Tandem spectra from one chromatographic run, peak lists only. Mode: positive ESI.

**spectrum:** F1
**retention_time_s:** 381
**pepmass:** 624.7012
#peak_mz|INTENSITY
624.6993|100
622.0269|43
623.0465|30
133.0845|19
89.0586|15
177.1110|11
291.2293|7
621.7344|6
617.6986|5
232.1284|5
221.1383|5
451.2283|5
407.2057|5
210.1157|5
247.2052|5
188.1009|4
144.0745|4
617.3665|4
621.3911|4
85.0998|4
87.0426|3
166.0899|3
309.1742|3
155.1021|3
616.0469|3
127.1452|3
311.1987|3
622.3869|3

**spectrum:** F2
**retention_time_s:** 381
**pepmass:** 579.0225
#peak_mz|INTENSITY
579.0198|100
133.0852|74
89.0582|69
177.1115|43
85.1007|29
188.1026|27
573.3453|27
166.0887|26
221.1376|24
291.2325|21
573.6788|21
247.2043|20
210.1158|19
451.2292|19
232.1271|17
254.1429|17
407.2063|17
333.2129|17
144.0775|16
127.1466|15
574.0185|15
311.2026|15
577.3661|14
155.0988|14
121.0628|13
165.0901|12
355.2274|12
572.0302|11

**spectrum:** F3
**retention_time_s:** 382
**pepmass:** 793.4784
#peak_mz|INTENSITY
793.4775|100
227.2002|49
791.4991|46
790.9996|42
790.5521|22
133.0857|11
89.0591|7
177.1112|7
228.2044|7
221.1367|4
782.9854|4
773.5284|3
247.2055|3
595.3284|3
291.2289|3
789.5179|3
782.4803|2
87.0438|2
790.0219|2
147.0790|2
407.2019|2
121.0652|2
750.4338|2
783.4998|2
774.5353|2
790.4524|2
551.3046|2
789.4498|2

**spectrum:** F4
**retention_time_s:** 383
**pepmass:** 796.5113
#peak_mz|INTENSITY
796.5116|100
793.4756|36
793.9774|29
794.4799|15
794.9814|6
595.3301|2
227.2004|2
133.0857|2
228.2039|2
792.5562|2

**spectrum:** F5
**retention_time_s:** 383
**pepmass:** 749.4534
#peak_mz|INTENSITY
227.2001|100
749.4481|93
746.5262|54
746.9716|38
747.4749|37
747.5256|26
228.2034|16
133.0854|14
89.0585|11
177.1115|8
551.3030|6
729.4968|6
221.1382|4
738.4598|3
746.4453|3
265.1628|3
730.5054|3
247.2060|3
451.2289|3
229.2069|2
738.9659|2
291.2329|2

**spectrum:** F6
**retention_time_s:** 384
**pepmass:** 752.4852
#peak_mz|INTENSITY
752.4857|100
749.4493|28
749.9517|25
750.4523|12
750.9542|4
551.3060|3
133.0847|2

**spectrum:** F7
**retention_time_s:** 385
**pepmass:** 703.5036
#peak_mz|INTENSITY
227.2007|100
703.5029|20
228.2038|15
685.4734|11
133.0851|9
89.0586|7
177.1117|4
507.2788|4
686.4775|4

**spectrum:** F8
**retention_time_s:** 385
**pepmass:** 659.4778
#peak_mz|INTENSITY
227.2005|100
659.4768|20
228.2040|15
641.4457|13
133.0857|8
89.0586|6
177.1111|5
642.4496|4
463.2503|3

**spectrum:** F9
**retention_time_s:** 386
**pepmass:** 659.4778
#peak_mz|INTENSITY
227.2006|100
659.4767|18
228.2042|16
641.4476|10
133.0854|8
89.0591|6
642.4509|4
463.2513|3
177.1124|3

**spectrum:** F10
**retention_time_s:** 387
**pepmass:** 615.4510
#peak_mz|INTENSITY
227.2006|100
615.4506|16
597.4200|16
228.2043|14
133.0853|6
89.0586|6
598.4244|4
177.1115|3
419.2250|2

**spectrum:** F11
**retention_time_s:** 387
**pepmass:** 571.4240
#peak_mz|INTENSITY
227.2007|100
553.3957|17
228.2040|15
571.4250|11
133.0853|5
554.3995|5
89.0588|4
177.1116|2

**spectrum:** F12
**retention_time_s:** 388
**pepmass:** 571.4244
#peak_mz|INTENSITY
227.2006|100
553.3943|16
228.2038|15
571.4229|10
554.3989|6
89.0588|4
133.0850|4
177.1103|2

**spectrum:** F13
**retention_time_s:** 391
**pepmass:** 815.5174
#peak_mz|INTENSITY
815.5137|100
811.5651|4
812.4111|3
813.5047|3
812.5684|3
729.4085|2
177.1104|2
133.0882|2
814.0115|2
813.0040|2
813.4181|1
813.5638|1
811.4090|1
134.0908|1
247.2073|1
287.1488|1
523.2753|1
227.2030|1
757.4319|1
375.2057|1
243.1203|1
435.2278|1
812.0236|1
117.0905|1
347.1615|1
751.3970|1
249.2137|1
730.4194|1

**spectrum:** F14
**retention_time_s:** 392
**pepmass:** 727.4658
#peak_mz|INTENSITY
727.4587|100
725.3730|23
665.3487|5
605.3344|4
725.4623|4
724.9604|4
666.3540|3
724.4030|3
641.3475|2
545.3107|2
133.0852|2
177.1103|2
485.2916|2
642.3612|2
723.5103|2
724.5126|2
425.2594|1
606.3284|1
89.0595|1
291.2321|1
664.3736|1
725.9542|1
131.0681|1
227.1983|1
287.1408|1
247.2085|1
121.0667|1
175.0964|1

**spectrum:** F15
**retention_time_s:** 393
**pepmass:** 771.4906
#peak_mz|INTENSITY
771.4863|100
397.2710|88
398.2754|20
399.2764|4
769.4473|3
768.9781|3
685.3765|2
767.5239|2
768.5370|2
89.0589|2
769.9899|2

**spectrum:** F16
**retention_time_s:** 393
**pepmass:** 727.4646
#peak_mz|INTENSITY
727.4600|100
725.3730|29
665.3527|6
724.9638|3
725.4576|3
666.3581|3
641.3545|3
545.3112|3
605.3297|2
177.1106|2
485.2920|2
724.4057|2
287.1464|1
606.3316|1
724.5107|1
479.2434|1
283.2412|1
89.0595|1
486.2871|1
173.1373|1
221.1381|1
133.0853|1
144.0791|1
665.4020|1
425.2626|1
546.3116|1
664.3756|1
355.2380|1

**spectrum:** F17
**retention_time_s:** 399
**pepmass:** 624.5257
#peak_mz|INTENSITY
323.2557|100
622.0273|27
324.2595|18
325.2629|3

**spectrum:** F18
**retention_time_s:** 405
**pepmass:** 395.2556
#peak_mz|INTENSITY
395.2521|100
133.0864|10
350.3399|10
333.2450|9
349.1537|9
87.0385|9
277.1807|8
163.1481|8
355.1906|8
121.0998|7
157.1227|7
178.9517|7
392.3535|6
184.0481|6
81.0695|6
95.0880|6
327.1272|6
379.3326|5
393.2471|5
354.2836|5
144.9863|5
205.1957|5
341.2618|5
377.3067|5
380.3026|5
86.0959|4
228.2041|4
206.0408|4

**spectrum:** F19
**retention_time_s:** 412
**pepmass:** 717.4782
#peak_mz|INTENSITY
717.4746|100
715.4502|7
133.0854|5
89.0581|5
221.1412|5
166.0939|4
714.4484|4
185.1302|3
714.9484|3
309.2739|3
101.0582|3
271.1569|3
715.9218|3
714.3239|3
714.5264|3
701.4960|2
715.0795|2
125.0983|2
581.3674|2
621.3653|2
680.7488|2
683.3798|2
714.7648|2
177.1068|2
714.9883|2
242.2799|2
282.2855|2
679.4014|2

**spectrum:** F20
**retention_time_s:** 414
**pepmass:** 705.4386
#peak_mz|INTENSITY
705.4393|100
227.2030|8
184.0725|7
702.5114|5
703.4855|5
702.4708|5
87.0416|4
703.4144|4
165.0960|4
703.5249|4
143.0842|3
211.2456|3
89.0609|3
133.0824|3
147.1019|3
228.2014|3
131.0697|3
505.3229|3
210.1977|3
177.1056|2
566.3885|2
703.0649|2
201.1106|2
321.2853|2
467.3249|2
527.3209|2
144.0695|2
702.9428|2

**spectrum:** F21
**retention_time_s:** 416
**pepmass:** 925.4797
#peak_mz|INTENSITY
925.4835|100
922.0070|64
923.4973|40
865.4641|22
923.0177|14
805.4390|13
745.4119|13
625.3709|12
685.3956|8
677.9739|7
789.9854|7
921.4886|7
565.3406|6
686.3970|5
922.4943|5
133.0858|4
159.1208|4
173.1333|4
864.4716|4
364.3056|4
241.1961|4
677.8997|4
806.4373|3
563.4106|3
869.9469|3
162.1362|3
565.9658|3
604.4138|3

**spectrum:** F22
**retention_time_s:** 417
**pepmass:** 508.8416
#peak_mz|INTENSITY
255.2310|100
227.2011|32
507.2957|26
508.8414|12
256.2332|11
500.8254|8
447.2649|8
498.3549|7
232.1334|7
387.2502|6
89.0592|6
228.2081|6
211.2092|5
254.1441|5
500.3349|4
210.1215|3
431.3371|3
188.1012|3
302.2092|3
133.0846|3
179.0976|3
506.3414|3
221.1418|3
144.0768|3
299.2578|3
315.2227|3
90.0615|3
177.1048|3

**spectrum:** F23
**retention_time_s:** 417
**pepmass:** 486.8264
#peak_mz|INTENSITY
255.2308|100
485.2676|21
256.2340|16
133.0842|16
89.0602|14
211.2051|13
478.3160|11
233.2260|7
221.1375|7
109.1001|6
254.1422|6
177.1646|6
166.0908|5
177.1118|5
271.1873|5
210.1125|4
313.2769|4
337.2242|4
95.0831|4
121.1029|4
315.2296|4
411.3254|4
257.2487|3
178.1191|3
381.2802|3
107.0816|3
132.0703|3
262.0568|3

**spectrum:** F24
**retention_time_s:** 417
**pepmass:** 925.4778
#peak_mz|INTENSITY
925.4823|100
922.0107|62
923.4961|33
923.0139|17
865.4612|16
745.4219|11
789.9897|11
685.4035|10
677.9722|9
565.3455|9
625.3784|8
921.4824|7
743.4341|7
922.4974|6
683.4096|6
247.9334|5
805.4457|5
866.4687|5
686.4089|5
746.4285|5
803.4577|5
626.3806|4
161.1303|4
747.4209|4
806.4327|4
867.4634|4
921.6017|3
863.4658|3

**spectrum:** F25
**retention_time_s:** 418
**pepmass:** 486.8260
#peak_mz|INTENSITY
255.2313|100
256.2347|14
485.2766|10
478.8124|8
478.3105|7
211.2074|7
133.0844|6
89.0588|6
109.0991|6
210.1153|5
485.3233|5
233.2238|4
479.3201|3
135.1172|3
276.1567|3
293.2489|3
95.0852|3
123.1187|3
149.1319|2
208.0946|2
85.0979|2
484.3183|2
257.2374|2
364.7151|2
476.3479|2
377.2077|2
484.8689|2
127.1528|2

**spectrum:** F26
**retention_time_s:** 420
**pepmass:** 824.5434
#peak_mz|INTENSITY
824.5433|100
255.2324|4
820.5894|4
256.2364|3
821.5985|3
595.3328|2
257.2384|1

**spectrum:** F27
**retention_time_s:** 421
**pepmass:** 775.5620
#peak_mz|INTENSITY
255.2319|100
775.5632|22
256.2353|18
757.5300|6
89.0584|6
133.0851|6
177.1113|3

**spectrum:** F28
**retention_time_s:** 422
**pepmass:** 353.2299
#peak_mz|INTENSITY
353.2314|100
331.3019|47
313.3052|15
151.0896|14
332.2953|14
84.0795|12
351.3461|12
168.9276|12
349.3104|11
95.0853|10
163.0325|9
229.2021|9
213.0535|9
75.0252|9
142.9514|9
196.1568|9
233.2151|9
237.0759|9
296.2813|9
330.8645|8
351.2165|8
132.0574|8
175.0834|8
277.0966|8
337.3384|7
149.0958|7
278.2851|7
307.1463|7

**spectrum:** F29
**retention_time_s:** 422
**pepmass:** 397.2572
#peak_mz|INTENSITY
255.2313|100
287.1340|87
251.0844|59
277.0959|49
378.3399|47
157.0999|43
183.1169|43
81.0726|39
377.2982|37
351.3475|34
133.0595|32
208.9714|31
236.0586|31
85.1027|30
304.9676|30
380.3175|30
147.1172|28
193.1881|28
255.2593|28
321.1105|28
236.1640|26
241.1921|26
377.3391|26
219.2018|24
379.2115|24
231.0757|23
395.2907|23
173.1302|22

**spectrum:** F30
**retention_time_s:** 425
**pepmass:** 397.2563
#peak_mz|INTENSITY
397.2543|100
325.0710|4
147.0805|3
297.1588|3
352.3569|3
289.0176|3
288.1939|3
247.0782|3
395.2138|3
133.0902|3
369.0361|3
380.3399|3
106.0780|3
354.3561|3
195.1249|3
372.2045|3
379.3037|2
286.0889|2
282.3123|2
382.4010|2
213.1631|2
245.1942|2
303.1769|2
337.0347|2
156.1329|2
333.0552|2
377.2652|2
381.4022|2

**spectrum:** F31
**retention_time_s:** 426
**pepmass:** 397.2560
#peak_mz|INTENSITY
397.2550|100
352.3685|8
213.0586|6
309.1693|6
335.2221|5
193.1592|5
205.1531|5
255.2266|4
382.1730|4
395.3629|4
289.1747|4
231.8650|4
347.2461|4
157.0647|3
167.0629|3
311.8326|3
200.9389|3
201.1261|3
230.1197|3
120.0951|3
109.1017|3
339.2359|3
279.2192|3
371.8704|3
303.1862|2
378.3146|2
379.3320|2
239.0981|2

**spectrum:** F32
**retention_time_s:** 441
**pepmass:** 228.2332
#peak_mz|INTENSITY
228.2336|100
112.0459|7
113.1307|6
95.0822|5
132.9563|5
105.0699|4

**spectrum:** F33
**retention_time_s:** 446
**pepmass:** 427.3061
#peak_mz|INTENSITY
427.3034|100
425.2896|11
166.0873|9
228.1843|7
131.0841|7
408.2939|7
105.0703|6
320.1437|6
81.0672|5
175.1323|5
162.0330|5
271.1721|5
253.1960|4
384.7199|4
224.2120|4
369.2358|4
381.1541|4
381.3490|4
231.1743|4
375.1488|3
424.1973|3
247.2027|3

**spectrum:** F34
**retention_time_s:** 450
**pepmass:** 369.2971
#peak_mz|INTENSITY
369.2973|100
197.0639|7
367.2350|5
159.1199|4
95.0849|4
173.1359|4
367.1295|4
91.0475|3
367.0975|3
97.0983|3
119.0813|3
123.1126|3
249.0826|3
121.0990|2
191.1792|2
235.2373|2
217.1883|2
248.2404|2
109.1031|2
259.2418|2

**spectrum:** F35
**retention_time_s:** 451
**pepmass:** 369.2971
#peak_mz|INTENSITY
369.2952|100
367.1314|8
197.0540|7
173.1241|5
147.1110|5
325.1198|5
165.1633|5
257.1019|5
123.1194|5
175.1410|4
177.1556|4
223.1501|4
324.2728|4
110.0996|3
297.1573|3
254.2849|3
313.2894|3

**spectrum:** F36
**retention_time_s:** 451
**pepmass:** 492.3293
#peak_mz|INTENSITY
283.2617|100
284.2662|15
89.0573|13
239.2416|10
133.0867|9
489.3172|9
199.1731|9
435.3196|8
219.2069|7
281.2552|7
144.0763|7
123.1117|6
255.2319|6
490.4009|6
165.0924|5
210.1162|5
191.0957|5
283.1515|5
425.2568|5
90.0595|5
375.2866|5
237.2127|5
236.1645|4
368.2029|4
185.1296|4
490.2983|4
117.0696|4
163.1504|4

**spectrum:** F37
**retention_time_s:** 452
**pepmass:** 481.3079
#peak_mz|INTENSITY
481.3070|100
283.2652|72
89.0591|16
284.2674|13
133.0817|11
177.1129|10
221.1395|7
479.3268|7
155.0994|3
87.0415|3
85.0991|3
134.0869|2
199.1231|2
239.2429|2
364.3082|2
470.3233|2
240.2377|2
117.0889|2
445.7953|2
100.0535|2
232.1408|2
255.2300|2
168.1136|2
171.1423|2
142.0882|2
214.1083|2
421.2607|2
309.1811|2

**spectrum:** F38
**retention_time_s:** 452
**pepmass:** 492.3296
#peak_mz|INTENSITY
283.2640|100
284.2679|22
133.0861|13
177.1129|11
490.3939|7
89.0558|7
134.0894|5
237.2104|5
323.2307|5
166.0933|5
171.1368|5
372.2557|5
362.7296|4
239.2606|4
85.1000|4
283.3132|4
255.2306|4
311.2513|4
144.0734|4
137.0479|3
421.2298|3
443.2649|3
97.1000|3
232.1286|3
276.1633|3
289.1630|3
81.0705|3
299.2491|3

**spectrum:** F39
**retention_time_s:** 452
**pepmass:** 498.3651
#peak_mz|INTENSITY
283.2617|100
284.2662|17
492.3291|11
239.2408|11
89.0588|9
133.0851|8
496.3287|5
144.0803|4
166.0883|4
378.2159|4
327.2945|4
188.1018|3
439.3446|3
479.3988|3
351.7463|3
347.1920|3
95.0837|3
255.1606|3
284.2322|3
237.2204|3
151.1504|3
309.1990|3
261.2682|3
135.1125|2
256.2404|2
491.9458|2
289.1734|2
166.0594|2

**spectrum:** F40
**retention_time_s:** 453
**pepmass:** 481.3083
#peak_mz|INTENSITY
481.3072|100
283.2640|40
133.0846|9
89.0592|7
284.2680|6
239.2391|3
479.3383|3
470.3173|2
221.1450|2
168.1056|1
109.1024|1
177.1117|1
199.1236|1
107.0646|1
307.2223|1
144.0764|1
117.0897|1
465.3430|1
87.0420|1
83.0842|1
146.0934|1
188.0909|1
470.8265|1

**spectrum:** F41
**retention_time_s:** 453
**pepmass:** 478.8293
#peak_mz|INTENSITY
283.2643|100
284.2683|18
133.0861|11
478.8252|7
239.2323|6
177.1066|6
285.2758|6
283.2157|5
89.0593|4
95.0853|4
254.1418|4
98.9848|3
146.0853|3
470.8184|3
477.3206|3
124.0873|3
423.3402|3
91.0642|3
105.0606|3
255.2358|2
444.2807|2
282.8593|2
331.1838|2
336.7180|2
99.1070|2
471.3151|2
137.1304|2
166.0916|2

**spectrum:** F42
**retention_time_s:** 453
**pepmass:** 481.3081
#peak_mz|INTENSITY
481.3078|100
283.2629|37
284.2668|8
133.0857|4
89.0591|4
177.1132|4
239.2345|4
479.3305|2
83.0833|1
95.0870|1
166.0885|1
478.8050|1
81.0683|1
134.0909|1
470.3202|1

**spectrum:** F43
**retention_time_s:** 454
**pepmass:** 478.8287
#peak_mz|INTENSITY
283.2642|100
284.2663|12
255.2328|8
239.2304|8
134.0883|7
283.2255|7
177.1122|6
133.0869|6
98.9845|6
95.0857|5
199.1770|5
125.1372|4
173.1228|4
377.2229|4
477.2567|4
373.2542|4
471.3115|4
80.0543|3
97.0998|3
477.2220|3
99.9897|3
184.0968|3
163.1150|3
89.0592|3
99.0800|3
171.1350|3
192.9771|3
299.2721|3

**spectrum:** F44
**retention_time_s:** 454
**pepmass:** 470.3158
#peak_mz|INTENSITY
283.2627|100
284.2679|14
177.1061|10
188.1039|10
89.0583|9
205.0939|9
468.3233|6
239.2397|6
371.2251|6
229.1889|5
233.1805|5
322.3084|5
135.1214|5
265.2607|5
118.0647|5
98.9855|4
102.0651|4
137.0958|4
451.2647|4
423.3695|4
228.2046|4
307.2719|4
125.0933|4
241.2388|4
286.0551|4
103.0714|4
365.2317|4
93.0670|3

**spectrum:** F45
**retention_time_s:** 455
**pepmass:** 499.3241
#peak_mz|INTENSITY
499.3235|100
283.2640|85
133.0840|13
284.2656|12
496.8201|11
497.3530|11
496.3193|10
232.1291|9
492.3341|9
329.7263|8
381.3071|7
492.8322|7
177.1115|7
115.0784|6
80.0517|6
166.0930|6
178.1150|6
373.7186|6
453.3159|6
95.0836|5
266.1610|5
311.3194|5
471.2972|5
373.2220|5
377.2169|5
455.2561|5
228.9639|5
497.2434|5

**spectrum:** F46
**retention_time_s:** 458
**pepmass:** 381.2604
#peak_mz|INTENSITY
381.2607|100
379.2296|10
121.0990|9
170.0467|8
336.3343|7
114.0493|6
118.0832|6
85.0628|6
338.3810|6
320.3104|5
321.1312|5
330.2896|5
347.1653|5
379.2780|5
337.3250|4
365.3148|4

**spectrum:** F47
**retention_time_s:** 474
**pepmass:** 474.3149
#peak_mz|INTENSITY
309.2795|100
474.3177|32
471.3309|26
472.3340|9
89.0608|8
417.2882|8
310.2825|7
448.8193|7
364.2215|7
459.3690|7
471.8411|6
177.1156|6
116.0097|6
472.4258|6
199.1291|5
119.0878|5
166.0896|5
324.3124|5
157.0971|5
350.7713|5
232.1263|5
236.1492|4
351.4193|4
341.2329|4
435.3598|4
109.0920|4
311.1885|4
259.1996|3

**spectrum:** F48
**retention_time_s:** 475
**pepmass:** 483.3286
#peak_mz|INTENSITY
481.3511|100
483.3321|14
481.2765|4

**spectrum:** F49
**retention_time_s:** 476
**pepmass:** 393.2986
#peak_mz|INTENSITY
393.2997|100
105.9685|9
213.0105|9
346.8927|9
391.1785|8
360.1443|8
149.9768|7
259.1432|7
175.1111|6
185.1156|6
362.7568|6
391.2556|6
237.2217|6
333.2778|5
115.0748|5
145.0981|4
351.0178|4
388.9584|4
361.3878|4

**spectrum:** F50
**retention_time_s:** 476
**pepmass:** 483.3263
#peak_mz|INTENSITY
481.3493|100
483.3306|17
481.2498|3
133.0864|2

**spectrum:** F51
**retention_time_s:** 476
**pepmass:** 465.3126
#peak_mz|INTENSITY
465.3182|100
405.2928|15
463.3016|13
463.3414|12
297.2819|11
144.0791|10
281.2444|10
230.1996|9
283.2021|9
151.0925|8
227.2033|8
77.0667|8
239.1478|8
347.2248|8
266.1299|7
199.1373|6
147.1112|6
264.2624|6
385.2520|6
345.2885|6
450.3441|6
463.2209|6
89.0524|5
402.8544|5
463.4304|5
283.0331|5
462.3345|5
351.1936|5

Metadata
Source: Homo sapiens
Acquired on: maXis
Study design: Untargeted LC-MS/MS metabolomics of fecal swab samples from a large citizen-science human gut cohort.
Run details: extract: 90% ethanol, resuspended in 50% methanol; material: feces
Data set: AmericanGut3K dataset
